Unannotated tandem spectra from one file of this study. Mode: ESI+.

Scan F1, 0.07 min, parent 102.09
53.75	3
61.01	100
66.50	3
70.01	11
75.94	3
80.52	5
81.52	36
83.83	3
84.08	6
86.17	6
86.20	4
86.21	3
86.55	3
102.13	12

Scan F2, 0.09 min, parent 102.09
50.52	3
52.00	3
52.21	3
54.12	3
55.99	3
61.01	100
66.16	3
66.96	4
67.87	3
70.01	14
71.64	4
75.72	3
76.46	3
80.52	9
81.52	33
84.08	8
86.17	8
89.77	3
90.53	4

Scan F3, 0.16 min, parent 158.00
52.60	3
54.87	3
55.06	4
57.32	3
60.00	3
61.02	3
62.23	3
62.40	3
64.24	4
65.06	3
79.00	9
80.15	3
80.52	4
84.39	3
86.17	4
87.08	3
106.99	32
116.98	100
117.51	4
119.54	3
132.10	3
132.18	3
151.70	3
153.47	3
158.00	96

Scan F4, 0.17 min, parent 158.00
53.85	4
65.93	4
69.22	3
72.91	3
72.99	4
73.09	4
77.48	3
79.00	15
80.52	6
80.52	6
81.90	4
86.17	5
86.22	6
86.22	6
87.65	4
91.06	4
106.99	28
116.98	100
124.49	4
131.09	4
141.70	4

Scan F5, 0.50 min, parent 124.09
53.78	5
55.94	7
56.80	6
59.73	6
60.25	7
65.33	8
76.85	8
80.51	27
81.88	6
83.06	71
86.00	6
86.17	11
86.20	11
86.22	11
86.24	6
89.37	7
92.08	6
97.08	75
97.11	6
99.47	6
101.66	6
102.08	6
107.06	32
108.56	6
115.27	6
117.08	6
122.06	5
124.09	100

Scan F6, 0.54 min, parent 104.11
57.60	5
58.70	6
59.27	6
61.17	5
62.55	6
64.45	5
65.42	5
67.04	6
75.24	6
80.51	17
86.10	100
86.17	7
86.18	7
89.53	5
91.38	6
95.95	6
104.11	12

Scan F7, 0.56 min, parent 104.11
50.57	6
52.38	5
54.67	6
59.52	6
73.17	7
80.51	17
86.10	100
86.17	9
86.20	13
86.22	13
104.24	5

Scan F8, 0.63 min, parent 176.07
53.30	2
56.14	2
56.86	2
57.35	2
62.03	2
68.19	3
71.14	2
74.68	2
88.85	2
88.96	2
89.54	2
93.14	2
100.69	2
103.54	2
108.10	2
122.85	2
125.47	2
130.09	4
136.56	3
157.63	3
158.08	38
169.31	2
169.88	24
176.07	100
176.09	3

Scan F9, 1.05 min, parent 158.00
51.03	4
54.62	4
58.65	4
65.05	3
67.59	4
70.16	4
72.84	5
72.99	6
79.00	10
80.51	10
80.52	9
80.67	3
83.25	4
86.21	4
86.22	5
86.40	4
91.83	4
94.61	4
106.99	26
112.11	17
116.98	100
121.05	4
125.79	4
130.08	4
142.70	4
158.00	90
158.12	4

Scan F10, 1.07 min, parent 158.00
50.11	5
62.15	4
62.58	4
67.48	4
70.43	5
75.07	4
75.36	5
76.29	4
79.00	13
80.52	10
82.84	4
86.19	5
87.80	5
88.11	4
92.53	5
99.11	5
100.04	5
100.99	4
102.49	4
103.50	4
106.99	24
112.11	14
116.06	4
116.98	100
128.88	4
135.45	5
154.66	5

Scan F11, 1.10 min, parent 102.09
61.01	100
64.69	3
66.35	3
70.01	18
70.04	4
70.78	3
72.46	3
77.72	3
80.51	6
81.52	36
82.23	3
84.08	8
86.17	5
86.20	7
86.22	5
86.24	3
90.53	4
90.82	3
99.12	3
102.13	11

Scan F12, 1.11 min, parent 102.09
50.09	3
52.00	3
54.99	3
56.85	3
58.56	3
61.01	100
61.87	3
68.13	3
70.01	17
78.76	3
80.46	3
80.52	4
81.52	33
82.89	3
83.53	3
84.08	7
85.68	3
86.20	3
90.53	6
99.90	3

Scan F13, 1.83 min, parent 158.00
50.63	3
51.91	3
53.93	3
56.07	3
60.27	3
60.98	3
63.72	3
68.94	3
72.21	4
72.99	4
78.57	3
79.00	9
80.52	11
81.89	3
86.17	4
86.19	6
86.22	6
89.60	3
94.48	3
95.51	3
106.99	27
107.80	3
108.61	3
109.38	3
112.19	4
116.98	100
158.00	87

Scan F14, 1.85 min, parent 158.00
50.38	3
50.80	3
50.92	3
52.39	4
70.01	3
77.79	4
78.88	4
79.00	11
79.86	4
80.52	5
80.53	4
81.85	4
88.20	3
89.58	4
98.99	4
106.99	24
107.23	5
116.98	100
138.29	3
141.97	4
158.00	4

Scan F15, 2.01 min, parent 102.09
53.24	3
58.83	3
58.84	3
61.01	100
61.37	3
66.19	3
67.23	3
70.00	4
70.01	15
76.11	3
76.52	3
81.52	35
84.08	8
86.17	6
86.20	5
87.48	3
90.53	5
102.13	7

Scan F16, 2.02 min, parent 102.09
52.76	3
60.37	3
61.01	100
64.86	3
70.01	15
75.99	4
80.52	8
81.52	36
82.57	3
82.72	3
84.31	3
86.17	7
86.19	7
86.22	4
89.82	4
91.06	4
99.76	3
99.91	3
102.18	3

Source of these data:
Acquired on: LTQ Orbitrap Discovery (Thermo Scientific)
Run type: standard
Material: standard: L-Norleucine
Title: MetaboLights MTBLS20 - GNPS Annotation of the human adult urinary metabolome and metabolite identification using ultra high performance liquid chromatography coupled to a LTQ-Orbitrap mass spectrometer
Accession: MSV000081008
